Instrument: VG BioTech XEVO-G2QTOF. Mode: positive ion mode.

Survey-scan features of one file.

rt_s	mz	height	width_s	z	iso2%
301	111.520	1.6e2	5	-	-
301	197.120	1.2e2	8	-	-
301	112.017	3.6e2	14	-	-
301	740.431	3.5e2	1	-	-
301	627.168	3.2e2	4	-	-
301	156.965	1.2e2	6	-	-
301	835.289	1.2e2	4	-	-
301	902.445	1.4e2	4	-	-
301	1049.565	2.1e2	3	-	-
301	587.253	1.9e2	2	-	-
301	96.961	1.3e2	6	-	-
302	130.010	2.3e2	10	-	-
302	211.130	1.5e2	4	-	-
302	197.117	1.7e2	6	-	-
302	130.006	1.7e2	7	-	-
302	251.164	1.3e2	4	-	-
304	154.989	1.7e2	16	-	-
305	551.245	2.0e2	3	-	-
305	415.321	2.9e2	6	-	-
306	511.197	2.1e2	4	-	-
307	417.339	1.9e2	5	-	-
307	749.289	1.8e2	5	-	-
308	515.220	3.3e2	3	-	-
308	614.186	2.9e2	8	-	-
308	188.957	2.0e2	11	-	-
308	539.210	3.0e2	9	-	-
308	549.227	1.9e2	5	-	-
308	155.106	1.8e2	2	-	-
309	125.097	1.5e2	8	-	-
309	169.085	1.2e2	8	-	-
309	209.155	1.2e2	6	-	-
312	550.214	3.5e2	8	-	-
312	549.207	2.7e2	7	-	-
312	763.138	2.6e2	7	-	-
312	147.930	2.1e2	6	-	-
312	762.139	1.3e2	9	-	-
313	149.930	1.2e2	16	-	-
315	451.213	3.2e2	6	-	-
315	225.150	1.3e2	13	-	-
315	549.182	3.2e2	9	-	-
